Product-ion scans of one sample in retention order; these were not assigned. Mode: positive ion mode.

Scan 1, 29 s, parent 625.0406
{"mz_array": [622.0290, 623.0319, 540.0067, 477.9899, 558.0170],
 "intensity_array": [100, 17, 12, 4, 4]}

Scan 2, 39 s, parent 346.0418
{"mz_array": [136.0620, 164.9222, 137.0474, 152.0574, 234.9975, 203.0540, 98.9845, 112.0497, 131.0049, 249.0471, 164.9947, 158.9999, 148.0614, 110.0373, 135.0303, 158.0150, 134.0319, 84.0473, 304.8628],
 "intensity_array": [100, 28, 18, 18, 16, 9, 8, 6, 6, 6, 5, 5, 4, 4, 4, 4, 4, 4, 4]}

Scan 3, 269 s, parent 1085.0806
{"mz_array": [159.0916, 243.1353, 120.0819, 132.1013, 102.0565, 86.0977, 130.0645, 197.1275, 147.0763, 1085.0718, 231.0982, 175.0707, 84.0456, 259.0931, 249.1208, 261.1442, 277.1125, 189.0846, 1032.0593, 160.0988, 1076.0699, 143.1147],
 "intensity_array": [100, 53, 50, 44, 35, 32, 29, 22, 19, 18, 18, 18, 15, 15, 14, 13, 13, 11, 10, 10, 10, 10]}

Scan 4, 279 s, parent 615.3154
{"mz_array": [615.3133, 490.2307, 491.2362, 366.1546, 365.1488, 492.2441, 202.0834, 325.1518, 367.1591, 613.3035, 313.1497, 190.0832, 493.2477, 315.1655, 446.2374, 321.1577, 322.1634, 327.1662, 314.1597, 203.0879, 447.2419, 148.0739],
 "intensity_array": [100, 38, 34, 32, 29, 28, 24, 20, 17, 13, 11, 9, 9, 8, 7, 6, 4, 4, 4, 4, 3, 3]}

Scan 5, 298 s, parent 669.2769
{"mz_array": [343.1651, 466.2329, 467.2396, 590.3099, 344.1679, 468.2433, 591.3120, 465.2259, 345.1750, 445.1629],
 "intensity_array": [100, 71, 31, 26, 22, 9, 8, 5, 4, 4]}

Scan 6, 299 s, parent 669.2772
{"mz_array": [343.1654, 466.2330, 467.2390, 590.3097, 344.1669, 591.3141, 468.2453, 445.1610],
 "intensity_array": [100, 67, 31, 26, 17, 11, 10, 3]}

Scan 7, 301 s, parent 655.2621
{"mz_array": [302.1617, 301.1554, 166.0860, 180.1017, 344.1716, 343.1645, 532.1909, 465.2224, 289.1537, 464.2163, 467.2387, 345.1802, 367.1129, 303.1678, 244.0465, 466.2377, 655.2625, 210.0599, 167.0904, 124.0753, 179.0938, 287.1398],
 "intensity_array": [100, 95, 93, 92, 85, 57, 36, 27, 26, 25, 23, 23, 22, 21, 21, 19, 16, 16, 14, 14, 12, 12]}

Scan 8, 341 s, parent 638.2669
{"mz_array": [343.1650, 466.2362, 467.2392, 344.1649, 590.3114, 224.0662, 335.1345, 465.2357, 591.3193, 468.2433, 347.1320, 337.1463, 342.1647, 589.2992, 464.2219, 561.2796],
 "intensity_array": [100, 72, 26, 25, 15, 15, 15, 10, 10, 9, 8, 7, 5, 4, 4, 4]}

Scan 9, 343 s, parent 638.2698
{"mz_array": [343.1661, 466.2345, 335.1346, 467.2389, 344.1705, 590.3054, 224.0668, 347.1316, 465.2271, 337.1514, 468.2387, 591.3173, 561.2797, 498.2079, 464.2155, 336.1337, 313.1539, 345.1643, 129.1026, 315.1613, 562.2868, 180.1014],
 "intensity_array": [100, 50, 34, 32, 31, 19, 16, 15, 8, 6, 6, 6, 6, 5, 5, 5, 4, 4, 4, 4, 4, 3]}

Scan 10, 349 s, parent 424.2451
{"mz_array": [283.2252, 285.2408, 252.2320, 284.2327, 286.2433, 109.1018, 95.0878, 100.0842],
 "intensity_array": [100, 56, 17, 12, 7, 6, 6, 5]}

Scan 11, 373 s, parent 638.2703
{"mz_array": [343.1650, 466.2328, 344.1677, 590.3113, 467.2426, 591.3149, 464.2206, 468.2479, 465.2301, 437.1861, 484.2467, 498.2007],
 "intensity_array": [100, 64, 23, 21, 20, 12, 10, 10, 8, 6, 6, 5]}

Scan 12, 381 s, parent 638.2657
{"mz_array": [343.1656, 466.2359, 467.2367, 590.3131, 465.2233, 344.1666, 591.3152, 345.1705, 468.2408, 461.2071, 500.2203],
 "intensity_array": [100, 65, 32, 17, 13, 12, 10, 8, 8, 6, 5]}

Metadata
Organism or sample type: Kyphosus sandwicensis
Acquired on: maXis
Preparation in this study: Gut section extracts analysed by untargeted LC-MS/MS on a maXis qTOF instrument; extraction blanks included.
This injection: treatment: mixed Sargassum and Gracilaria diet; setting: farmed; material: hindgut
Title: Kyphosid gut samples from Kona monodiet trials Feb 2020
